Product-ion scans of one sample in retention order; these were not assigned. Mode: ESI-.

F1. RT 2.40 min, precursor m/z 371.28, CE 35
162.43(94%)
190.80(28%)
194.49(23%)
207.28(99%)
246.38(40%)
262.50(23%)
282.48(28%)
302.50(49%)
324.58(28%)
330.25(100%)
342.48(29%)
350.41(38%)
352.68(31%)
371.28(66%)

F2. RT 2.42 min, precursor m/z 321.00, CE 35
142.41(19%)
147.37(24%)
160.40(12%)
193.97(15%)
196.34(20%)
208.30(15%)
214.32(17%)
216.46(34%)
232.46(32%)
240.51(19%)
260.50(66%)
280.38(63%)
300.45(100%)
302.54(14%)

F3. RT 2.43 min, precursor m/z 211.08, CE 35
116.43(8%)
122.32(4%)
126.24(6%)
136.29(7%)
142.35(5%)
146.41(11%)
150.31(6%)
155.41(9%)
156.23(8%)
166.35(10%)
170.34(18%)
172.43(100%)
190.37(15%)
211.31(13%)

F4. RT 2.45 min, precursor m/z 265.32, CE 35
109.41(39%)
110.29(68%)
112.20(30%)
130.33(59%)
132.45(37%)
176.42(40%)
178.33(29%)
184.37(29%)
204.39(34%)
216.16(36%)
217.26(28%)
220.60(82%)
224.31(38%)
244.34(100%)

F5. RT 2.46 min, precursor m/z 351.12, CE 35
112.31(23%)
154.38(11%)
171.99(12%)
188.40(14%)
226.31(50%)
242.50(14%)
244.36(18%)
246.26(32%)
266.59(27%)
304.80(16%)
306.12(17%)
310.38(88%)
330.47(100%)
332.57(31%)

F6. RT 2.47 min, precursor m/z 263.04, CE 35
110.39(10%)
158.36(14%)
171.17(11%)
172.53(25%)
178.46(10%)
180.32(10%)
194.18(14%)
194.65(10%)
198.60(10%)
202.49(10%)
218.52(22%)
222.37(55%)
223.95(10%)
242.23(100%)

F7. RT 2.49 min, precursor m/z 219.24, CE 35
154.20(8%)
155.64(2%)
156.36(9%)
157.04(3%)
170.33(1%)
171.38(4%)
172.42(100%)
173.34(2%)
178.31(1%)
198.40(6%)
201.12(9%)
219.11(13%)

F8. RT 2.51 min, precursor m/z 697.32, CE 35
328.55(59%)
334.37(39%)
356.50(26%)
380.40(74%)
384.37(52%)
390.36(52%)
412.54(96%)
414.36(33%)
442.32(28%)
448.42(43%)
490.52(35%)
656.67(54%)
676.86(52%)
678.69(100%)

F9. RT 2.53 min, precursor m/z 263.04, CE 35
156.20(6%)
158.30(13%)
172.40(12%)
178.40(8%)
180.69(7%)
194.40(10%)
198.45(11%)
202.36(9%)
214.56(10%)
218.40(7%)
222.35(50%)
234.48(14%)
242.36(100%)
244.11(6%)

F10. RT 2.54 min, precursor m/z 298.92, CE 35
154.18(29%)
172.51(21%)
186.38(44%)
190.36(28%)
194.26(60%)
196.73(41%)
218.33(25%)
230.35(49%)
238.44(100%)
250.58(29%)
252.49(58%)
258.45(49%)
278.07(27%)
278.51(34%)

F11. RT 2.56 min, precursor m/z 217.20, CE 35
110.14(27%)
132.28(17%)
148.25(29%)
152.16(26%)
154.27(13%)
156.44(55%)
166.38(14%)
170.50(37%)
172.17(15%)
176.33(33%)
188.27(26%)
196.31(100%)
198.60(25%)
217.28(16%)

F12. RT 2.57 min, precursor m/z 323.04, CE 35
162.47(12%)
178.34(22%)
192.27(32%)
198.36(44%)
210.22(20%)
216.30(14%)
218.23(19%)
238.21(15%)
242.44(14%)
254.25(29%)
258.39(23%)
262.47(28%)
282.24(29%)
302.46(100%)

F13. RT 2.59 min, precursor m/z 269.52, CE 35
133.85(35%)
157.10(12%)
182.43(44%)
185.36(24%)
200.52(97%)
223.38(62%)
224.88(35%)
225.47(65%)
228.29(18%)
229.57(82%)
248.71(35%)
249.44(62%)
250.49(41%)
269.64(100%)

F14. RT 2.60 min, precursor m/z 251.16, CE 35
118.44(11%)
146.35(18%)
148.47(27%)
158.65(18%)
162.42(12%)
166.43(26%)
178.42(21%)
186.20(12%)
190.44(22%)
206.76(10%)
210.50(49%)
214.50(100%)
215.29(20%)
230.26(58%)

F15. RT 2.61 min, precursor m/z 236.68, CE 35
130.38(23%)
132.26(8%)
134.25(6%)
148.38(4%)
152.39(11%)
152.87(7%)
170.23(7%)
188.70(5%)
190.38(6%)
196.45(4%)
200.55(19%)
208.53(18%)
216.31(45%)
236.33(100%)

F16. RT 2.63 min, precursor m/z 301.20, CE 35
112.23(10%)
128.25(11%)
152.26(13%)
166.57(49%)
170.16(18%)
216.52(13%)
232.50(44%)
240.24(46%)
252.63(20%)
254.28(13%)
254.95(20%)
260.37(56%)
280.34(100%)
301.47(38%)

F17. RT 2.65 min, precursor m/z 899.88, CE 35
318.84(60%)
321.81(53%)
346.56(100%)
358.53(40%)
382.51(47%)
384.72(100%)
418.45(53%)
426.38(60%)
499.56(53%)
503.60(100%)
525.53(67%)
564.61(53%)
620.63(47%)
699.92(87%)

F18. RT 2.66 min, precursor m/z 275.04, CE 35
120.47(20%)
140.25(35%)
142.32(21%)
146.24(18%)
162.43(20%)
166.36(16%)
170.32(49%)
186.37(24%)
190.09(14%)
210.36(24%)
214.49(53%)
226.51(20%)
234.32(49%)
254.27(100%)

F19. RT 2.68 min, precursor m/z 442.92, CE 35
278.31(25%)
298.32(81%)
303.84(28%)
314.49(25%)
318.58(91%)
338.54(61%)
342.53(41%)
352.23(83%)
354.58(24%)
362.45(89%)
382.38(78%)
398.73(30%)
402.38(100%)
422.36(85%)

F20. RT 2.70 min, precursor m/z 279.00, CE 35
128.45(17%)
132.10(21%)
146.33(20%)
166.51(31%)
174.35(30%)
192.43(25%)
194.36(42%)
198.46(33%)
210.48(34%)
214.31(18%)
232.40(84%)
234.45(52%)
238.40(100%)
258.43(54%)

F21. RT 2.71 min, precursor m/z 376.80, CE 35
128.37(10%)
208.56(5%)
212.26(8%)
268.56(7%)
276.80(9%)
296.30(5%)
310.33(5%)
312.50(6%)
316.45(46%)
328.38(6%)
336.38(34%)
356.37(38%)
358.49(14%)
376.46(100%)

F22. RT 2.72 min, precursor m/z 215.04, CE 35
154.18(10%)
155.42(38%)
156.35(100%)
157.39(22%)
194.32(9%)
194.86(4%)
196.95(3%)

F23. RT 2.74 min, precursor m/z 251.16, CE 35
146.42(4%)
155.43(8%)
162.58(9%)
178.56(8%)
182.49(8%)
182.96(4%)
186.25(9%)
190.36(15%)
203.37(4%)
206.33(7%)
210.43(39%)
214.49(100%)
222.48(7%)
230.38(43%)

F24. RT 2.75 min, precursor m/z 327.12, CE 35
178.73(15%)
212.49(10%)
236.27(14%)
238.31(12%)
242.34(77%)
246.35(18%)
262.29(12%)
266.32(17%)
282.45(17%)
286.32(17%)
298.34(25%)
306.45(100%)
307.33(15%)
308.50(33%)

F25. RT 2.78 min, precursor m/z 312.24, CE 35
138.22(100%)
153.12(17%)
169.02(12%)
187.40(6%)
207.51(20%)
247.40(13%)
266.07(13%)
271.33(10%)
275.18(12%)
276.01(12%)
291.42(15%)
293.50(31%)
294.17(10%)
312.32(57%)

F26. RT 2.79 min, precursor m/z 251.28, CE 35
116.19(26%)
142.39(16%)
146.40(21%)
166.63(39%)
178.44(33%)
182.10(34%)
186.24(16%)
190.37(79%)
206.72(24%)
210.19(96%)
211.02(22%)
214.52(100%)
215.13(24%)
230.35(64%)

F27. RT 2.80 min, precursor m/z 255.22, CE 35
130.23(18%)
142.22(32%)
150.07(23%)
152.30(46%)
164.49(25%)
170.40(100%)
186.46(12%)
206.10(24%)
208.56(38%)
210.34(42%)
214.35(54%)
226.57(18%)
234.37(54%)
255.55(12%)

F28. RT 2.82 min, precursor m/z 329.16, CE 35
112.28(25%)
164.42(25%)
184.29(31%)
192.36(18%)
204.28(52%)
220.57(36%)
248.34(25%)
268.44(29%)
282.79(20%)
288.35(36%)
300.50(33%)
308.49(100%)
310.46(23%)
313.59(28%)

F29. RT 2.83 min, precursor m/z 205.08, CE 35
102.06(6%)
116.31(23%)
120.28(37%)
140.25(20%)
144.22(42%)
160.37(7%)
164.44(100%)
176.20(10%)
184.29(12%)
185.18(3%)

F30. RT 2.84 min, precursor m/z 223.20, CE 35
116.35(71%)
120.28(35%)
125.24(15%)
136.33(24%)
140.50(12%)
152.67(12%)
154.21(34%)
158.57(50%)
176.24(11%)
178.34(20%)
182.35(100%)
186.48(21%)
194.32(69%)
202.31(76%)

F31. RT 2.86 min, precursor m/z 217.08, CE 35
104.30(20%)
126.38(27%)
128.21(54%)
132.27(29%)
152.63(44%)
156.45(20%)
166.60(100%)
170.29(34%)
171.00(34%)
176.37(44%)
189.35(39%)
189.93(15%)
196.40(29%)
198.51(41%)

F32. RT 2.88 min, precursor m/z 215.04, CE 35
128.55(14%)
154.32(11%)
155.38(57%)
156.40(100%)
157.34(33%)
166.63(11%)
194.29(33%)
215.43(27%)

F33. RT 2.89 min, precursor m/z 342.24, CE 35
126.41(35%)
168.36(40%)
171.43(25%)
217.66(35%)
225.53(30%)
233.68(48%)
281.43(55%)
295.55(85%)
301.39(75%)
302.54(40%)
313.35(30%)
321.34(50%)
322.39(40%)
342.40(100%)

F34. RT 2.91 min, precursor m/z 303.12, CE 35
154.36(58%)
178.42(19%)
194.29(18%)
196.40(77%)
198.45(42%)
216.47(23%)
218.40(72%)
234.47(17%)
242.38(46%)
256.50(35%)
259.14(17%)
262.49(45%)
282.40(100%)
284.26(32%)

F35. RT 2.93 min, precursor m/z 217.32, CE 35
126.43(6%)
148.32(6%)
152.55(14%)
154.26(4%)
155.29(5%)
156.32(15%)
157.14(6%)
168.38(5%)
171.49(100%)
176.45(8%)
189.23(5%)
196.27(20%)
198.29(9%)
217.23(5%)

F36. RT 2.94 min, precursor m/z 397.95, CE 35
140.21(54%)
161.11(27%)
171.47(21%)
261.24(15%)
297.25(26%)
301.44(15%)
309.46(21%)
317.40(38%)
333.74(17%)
335.40(18%)
337.36(42%)
357.48(47%)
377.41(100%)
379.37(30%)

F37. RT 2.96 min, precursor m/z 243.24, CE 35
130.07(63%)
174.38(48%)
178.31(21%)
179.40(19%)
180.42(25%)
181.52(28%)
182.38(43%)
194.41(23%)
197.22(29%)
198.38(24%)
202.45(50%)
222.30(100%)
223.32(17%)
243.38(31%)

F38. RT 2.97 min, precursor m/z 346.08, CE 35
108.12(32%)
110.44(20%)
150.48(24%)
155.43(21%)
171.41(41%)
172.44(100%)
197.52(35%)
210.47(58%)
213.78(21%)
279.40(24%)
299.48(24%)
305.49(80%)
307.08(24%)
325.57(27%)

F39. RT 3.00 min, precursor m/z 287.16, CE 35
108.40(7%)
112.26(7%)
112.96(3%)
116.42(3%)
132.38(26%)
154.28(5%)
182.48(15%)
198.50(3%)
214.26(5%)
232.29(100%)
240.60(5%)
246.09(9%)
246.64(4%)
266.54(3%)

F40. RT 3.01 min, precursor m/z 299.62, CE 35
112.53(47%)
126.27(72%)
145.77(4%)
162.39(4%)
165.43(8%)
195.46(7%)
197.19(56%)
204.51(4%)
208.20(24%)
235.54(5%)
253.47(11%)
255.18(24%)
278.94(5%)
299.44(100%)

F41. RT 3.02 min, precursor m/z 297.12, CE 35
157.92(16%)
162.07(45%)
168.44(61%)
172.45(100%)
174.24(16%)
182.43(31%)
192.07(24%)
210.33(78%)
216.12(55%)
232.36(82%)
236.45(49%)
256.41(69%)
276.19(61%)
278.59(67%)

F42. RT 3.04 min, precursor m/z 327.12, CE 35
178.47(34%)
192.60(9%)
210.34(10%)
218.40(7%)
222.49(9%)
236.25(8%)
238.39(7%)
240.47(12%)
242.38(76%)
266.26(11%)
286.21(17%)
298.13(15%)
306.40(100%)
308.41(30%)

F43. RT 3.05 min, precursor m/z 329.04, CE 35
112.22(29%)
157.04(20%)
177.14(16%)
184.32(62%)
224.15(23%)
240.11(23%)
240.70(16%)
244.44(17%)
268.44(21%)
288.41(18%)
300.52(43%)
308.43(100%)
310.64(19%)
313.47(34%)

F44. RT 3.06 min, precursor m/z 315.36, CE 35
112.32(21%)
160.47(25%)
170.29(52%)
182.40(27%)
186.31(71%)
206.32(23%)
254.16(30%)
266.28(20%)
268.50(100%)
269.23(32%)
274.23(21%)
294.33(21%)
296.64(45%)
315.36(46%)

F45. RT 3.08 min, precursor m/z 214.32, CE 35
155.39(100%)
156.26(36%)

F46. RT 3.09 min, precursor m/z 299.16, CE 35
154.00(37%)
166.48(29%)
174.24(17%)
186.60(29%)
190.59(12%)
196.47(60%)
214.41(32%)
215.99(39%)
231.96(13%)
234.47(14%)
238.45(100%)
258.19(53%)
278.39(84%)
299.44(40%)

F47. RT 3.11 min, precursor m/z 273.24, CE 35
132.24(18%)
142.34(24%)
164.24(13%)
168.32(21%)
170.37(51%)
186.28(11%)
204.58(36%)
208.36(45%)
212.37(24%)
226.42(15%)
227.75(12%)
228.41(12%)
232.35(100%)
252.41(48%)

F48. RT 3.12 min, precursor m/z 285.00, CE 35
150.72(30%)
154.52(34%)
168.34(39%)
180.28(100%)
182.63(29%)
196.56(26%)
203.22(34%)
216.47(67%)
236.51(60%)
240.63(37%)
244.43(34%)
246.54(30%)
264.32(86%)
266.78(26%)

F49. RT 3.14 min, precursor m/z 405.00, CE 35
171.28(65%)
185.41(60%)
240.10(34%)
256.56(34%)
260.30(54%)
280.19(42%)
300.65(43%)
324.36(62%)
338.41(34%)
344.51(82%)
358.66(31%)
364.35(65%)
384.46(100%)
386.34(70%)

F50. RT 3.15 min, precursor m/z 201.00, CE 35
120.26(13%)
136.29(11%)
152.26(12%)
155.37(55%)
156.44(100%)
157.49(13%)
160.15(10%)
173.86(3%)
180.31(16%)

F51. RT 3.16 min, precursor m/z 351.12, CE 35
112.34(13%)
135.27(17%)
182.47(13%)
198.37(23%)
206.17(17%)
226.36(55%)
246.39(23%)
260.39(13%)
266.42(23%)
284.15(14%)
286.31(21%)
290.43(16%)
310.46(100%)
330.44(90%)

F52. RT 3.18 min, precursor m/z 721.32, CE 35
316.59(42%)
356.36(61%)
378.27(48%)
381.41(36%)
398.28(64%)
400.20(82%)
452.47(39%)
478.34(67%)
480.25(42%)
500.76(45%)
536.38(100%)
556.29(39%)
576.51(39%)
580.69(39%)

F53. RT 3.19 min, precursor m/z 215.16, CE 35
154.20(7%)
155.37(21%)
156.36(100%)
166.94(2%)
194.16(1%)
194.61(11%)
199.32(9%)

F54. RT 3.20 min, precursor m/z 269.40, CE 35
160.35(11%)
164.16(57%)
166.31(36%)
172.59(15%)
180.60(62%)
182.33(19%)
200.50(38%)
224.66(53%)
228.03(13%)
228.72(40%)
240.12(40%)
248.18(100%)
250.65(15%)
269.40(43%)

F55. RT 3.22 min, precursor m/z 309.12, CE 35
134.19(16%)
135.27(100%)
162.58(24%)
184.44(14%)
192.81(16%)
204.15(27%)
204.62(34%)
220.57(17%)
224.25(11%)
225.09(15%)
242.16(19%)
244.38(20%)
248.41(16%)
288.23(36%)

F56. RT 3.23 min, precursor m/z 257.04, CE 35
108.51(28%)
122.26(25%)
148.43(34%)
152.24(100%)
154.37(47%)
182.38(37%)
194.56(42%)
196.47(29%)
208.56(19%)
210.01(43%)
216.29(58%)
228.44(40%)
236.53(84%)
238.52(43%)

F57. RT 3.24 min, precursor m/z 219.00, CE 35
132.22(3%)
134.32(2%)
154.26(9%)
155.25(1%)
156.46(15%)
171.49(7%)
172.38(100%)
178.65(3%)
198.32(4%)

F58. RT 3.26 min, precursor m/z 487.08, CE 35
298.08(26%)
302.44(61%)
314.32(29%)
316.45(24%)
322.42(100%)
342.52(88%)
346.34(22%)
362.39(34%)
366.43(34%)
386.35(37%)
406.42(33%)
426.43(51%)
446.41(52%)
466.52(40%)

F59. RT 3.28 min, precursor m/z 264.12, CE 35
109.35(100%)
122.31(48%)
165.29(8%)
171.43(18%)
173.71(2%)
179.53(2%)
195.34(2%)
199.35(2%)
200.35(2%)
205.72(2%)
223.32(6%)
235.43(2%)
243.35(2%)
245.40(2%)

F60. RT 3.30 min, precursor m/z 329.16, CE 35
112.22(58%)
158.18(21%)
196.32(20%)
204.43(22%)
224.13(20%)
240.41(21%)
268.25(34%)
274.57(23%)
280.48(22%)
282.75(28%)
288.34(24%)
300.52(22%)
308.44(100%)
311.02(17%)

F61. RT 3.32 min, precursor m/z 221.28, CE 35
112.42(11%)
132.34(17%)
148.32(17%)
154.34(100%)
156.48(37%)
160.42(13%)
174.39(13%)
176.49(34%)
180.34(25%)
180.96(11%)
182.88(9%)
192.29(46%)
200.44(57%)
221.46(46%)

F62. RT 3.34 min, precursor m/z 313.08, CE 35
188.49(22%)
196.22(17%)
204.56(19%)
208.44(39%)
216.47(21%)
228.42(19%)
232.22(17%)
244.45(21%)
248.44(18%)
266.40(33%)
268.56(45%)
272.46(53%)
292.38(100%)
294.30(26%)

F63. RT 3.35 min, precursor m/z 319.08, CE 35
144.40(10%)
145.29(13%)
166.32(15%)
178.56(11%)
194.63(18%)
214.36(18%)
234.31(13%)
236.29(18%)
238.28(14%)
256.45(36%)
274.71(22%)
278.52(26%)
298.12(100%)
300.53(22%)

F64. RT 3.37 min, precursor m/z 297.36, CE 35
154.41(18%)
156.35(29%)
164.23(27%)
168.37(42%)
170.52(36%)
208.31(16%)
212.53(23%)
216.49(18%)
228.46(14%)
232.28(25%)
248.47(23%)
256.26(49%)
276.44(62%)
278.67(100%)

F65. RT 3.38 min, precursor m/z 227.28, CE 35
118.32(7%)
135.36(8%)
142.21(69%)
159.16(7%)
162.35(100%)
165.24(5%)
166.45(7%)
178.29(32%)
182.48(21%)
186.22(19%)
198.39(16%)
206.51(25%)
208.29(6%)
227.10(11%)

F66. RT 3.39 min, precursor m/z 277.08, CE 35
162.41(14%)
188.46(11%)
192.43(100%)
194.33(11%)
212.44(14%)
213.57(14%)
216.48(18%)
228.26(7%)
232.32(11%)
232.60(18%)
233.34(9%)
236.33(7%)
256.46(16%)
258.36(13%)

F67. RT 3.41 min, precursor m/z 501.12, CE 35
310.91(25%)
316.42(100%)
318.59(63%)
324.42(40%)
328.46(40%)
352.53(34%)
356.39(42%)
372.44(26%)
376.52(37%)
396.40(63%)
400.45(28%)
416.53(34%)
420.54(86%)
440.47(29%)

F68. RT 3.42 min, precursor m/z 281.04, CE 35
112.44(29%)
116.18(43%)
146.35(28%)
166.36(21%)
176.42(30%)
182.51(23%)
192.28(24%)
196.44(87%)
216.48(54%)
220.23(34%)
232.07(33%)
234.20(32%)
240.43(49%)
260.42(100%)

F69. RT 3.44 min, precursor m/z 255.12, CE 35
120.35(13%)
132.17(12%)
142.31(25%)
152.18(25%)
166.52(17%)
170.34(100%)
182.59(18%)
186.46(12%)
194.41(28%)
208.47(12%)
210.30(15%)
214.39(48%)
234.43(53%)
255.50(32%)

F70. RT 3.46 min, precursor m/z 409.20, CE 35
240.43(20%)
284.41(16%)
300.39(18%)
302.37(13%)
304.24(100%)
308.33(20%)
324.42(28%)
328.46(57%)
340.48(20%)
348.47(63%)
360.40(16%)
368.41(30%)
372.71(29%)
388.34(74%)

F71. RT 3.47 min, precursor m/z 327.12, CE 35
128.39(14%)
152.40(8%)
153.36(13%)
174.33(13%)
194.36(8%)
196.51(9%)
238.62(15%)
242.40(44%)
246.77(7%)
262.47(9%)
266.33(22%)
286.41(16%)
306.41(100%)
308.36(22%)

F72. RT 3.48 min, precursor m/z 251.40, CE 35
121.29(12%)
138.53(10%)
146.42(4%)
147.23(12%)
150.26(5%)
162.33(7%)
178.40(27%)
186.40(4%)
190.26(6%)
204.99(3%)
206.28(15%)
214.50(100%)
230.34(13%)
251.47(24%)

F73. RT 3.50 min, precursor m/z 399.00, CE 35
234.34(11%)
242.27(13%)
244.40(10%)
252.60(17%)
270.39(10%)
298.23(15%)
300.22(15%)
310.32(22%)
318.31(47%)
320.36(12%)
338.41(51%)
358.57(80%)
378.50(100%)
380.28(15%)

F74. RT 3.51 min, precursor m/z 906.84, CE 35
304.20(68%)
320.37(14%)
374.28(100%)
406.44(21%)
462.56(26%)
536.64(47%)
570.36(16%)
576.50(21%)
618.79(32%)
662.52(16%)
680.58(18%)
684.56(25%)
888.51(19%)
906.65(42%)

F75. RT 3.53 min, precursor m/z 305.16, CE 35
154.19(12%)
168.44(15%)
174.37(12%)
182.20(13%)
190.18(12%)
190.65(17%)
216.24(28%)
220.24(91%)
240.22(22%)
244.34(50%)
258.67(11%)
264.35(100%)
284.44(62%)
286.56(17%)

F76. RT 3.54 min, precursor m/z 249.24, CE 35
116.38(11%)
120.14(6%)
188.28(10%)
208.43(32%)
212.30(15%)
220.29(8%)
228.32(100%)

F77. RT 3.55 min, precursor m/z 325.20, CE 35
116.12(11%)
156.39(6%)
176.46(6%)
196.03(9%)
200.44(10%)
201.10(5%)
225.19(8%)
240.38(15%)
244.63(18%)
260.64(7%)
264.36(10%)
284.36(12%)
304.38(100%)
306.48(39%)

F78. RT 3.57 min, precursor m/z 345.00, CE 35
155.40(13%)
171.38(100%)
196.28(16%)
200.38(9%)
220.11(21%)
238.29(48%)
244.39(11%)
264.40(13%)
284.31(24%)
298.49(49%)
300.50(12%)
304.39(77%)
316.35(19%)
324.48(82%)

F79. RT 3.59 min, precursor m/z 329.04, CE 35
112.27(57%)
170.60(29%)
174.60(15%)
180.45(15%)
184.93(17%)
200.36(15%)
212.43(19%)
224.52(23%)
244.22(23%)
248.22(26%)
268.30(37%)
284.23(18%)
288.29(53%)
308.43(100%)

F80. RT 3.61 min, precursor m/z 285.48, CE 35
112.23(100%)
136.31(1%)
167.34(2%)
171.53(2%)
178.85(1%)
194.65(3%)
205.29(1%)
222.42(2%)
224.12(1%)
239.61(2%)
240.43(2%)
265.28(3%)
266.40(3%)
285.69(5%)

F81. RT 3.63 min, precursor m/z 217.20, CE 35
108.21(11%)
112.28(95%)
132.33(21%)
149.00(58%)
152.21(21%)
154.27(42%)
156.45(34%)
157.11(16%)
166.44(21%)
170.38(14%)
188.15(38%)
196.16(13%)
196.55(100%)
198.24(24%)

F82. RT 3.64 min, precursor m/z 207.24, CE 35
116.29(21%)
118.40(50%)
122.48(10%)
134.27(11%)
146.20(12%)
158.18(22%)
162.35(100%)
162.94(24%)
166.32(23%)
166.79(10%)
178.74(20%)
186.27(69%)
204.47(16%)

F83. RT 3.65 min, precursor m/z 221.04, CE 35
112.18(20%)
136.38(52%)
154.35(97%)
156.43(62%)
157.15(10%)
160.20(100%)
172.23(17%)
176.31(28%)
180.36(78%)
183.77(10%)
192.47(40%)
193.28(8%)
200.51(83%)

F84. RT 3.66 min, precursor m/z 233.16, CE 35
166.40(10%)
168.03(6%)
172.20(9%)
186.53(55%)
192.17(4%)
192.82(4%)
196.36(15%)
204.27(17%)
214.41(100%)

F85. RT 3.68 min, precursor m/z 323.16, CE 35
163.53(14%)
188.17(13%)
192.27(17%)
198.46(100%)
210.31(66%)
216.62(32%)
218.33(79%)
234.57(17%)
238.44(22%)
258.23(27%)
262.48(17%)
282.40(62%)
302.46(50%)
304.43(14%)

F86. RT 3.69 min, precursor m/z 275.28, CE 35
120.58(66%)
140.23(44%)
160.11(46%)
170.33(98%)
174.84(37%)
194.25(66%)
208.56(29%)
210.46(44%)
215.15(39%)
230.44(100%)
232.02(32%)
234.20(66%)
246.63(56%)
254.42(83%)

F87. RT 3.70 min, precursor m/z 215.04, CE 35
155.42(19%)
156.44(100%)
158.35(8%)
166.23(9%)
215.36(25%)

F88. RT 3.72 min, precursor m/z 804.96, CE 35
340.45(20%)
356.32(20%)
402.48(22%)
424.34(31%)
432.31(22%)
442.49(22%)
482.68(23%)
540.70(25%)
560.53(24%)
580.64(21%)
640.58(22%)
660.60(25%)
664.62(28%)
804.75(100%)

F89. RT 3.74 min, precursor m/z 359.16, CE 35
190.19(5%)
204.40(5%)
232.32(11%)
254.44(17%)
268.84(11%)
270.24(5%)
278.40(7%)
298.32(8%)
312.62(100%)
313.88(5%)
316.35(6%)
318.36(20%)
338.47(29%)
340.46(7%)

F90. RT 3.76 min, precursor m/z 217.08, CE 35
112.41(5%)
128.35(14%)
132.34(9%)
146.43(5%)
152.38(100%)
156.47(24%)
172.46(7%)
176.40(22%)
196.37(57%)
217.20(50%)

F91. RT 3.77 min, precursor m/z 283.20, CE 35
158.28(31%)
178.39(28%)
179.00(22%)
180.43(39%)
194.51(23%)
198.33(58%)
214.42(22%)
218.49(21%)
220.59(41%)
222.41(72%)
234.45(26%)
242.52(54%)
262.39(100%)
264.49(25%)

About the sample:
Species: Mus musculus
Instrument: ABI Sciex 5500 QTrap
Study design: Lipidomics of mouse embryonic lenses at E18.5 comparing Gpx4 knockout with wild type to test how GPX4 loss affects phospholipids and oxidized phospholipids. Four pooled lens samples per genotype were each acquired with three scan types.
Sample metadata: genotype: wild type; time: embryonic day 18.5; method: EMS with IDA, negative mode, C18; material: embryonic eye lens; chromatography: Reversed phase; Thermo Accucore C18 (100 x 4.6mm, 2um)
Title: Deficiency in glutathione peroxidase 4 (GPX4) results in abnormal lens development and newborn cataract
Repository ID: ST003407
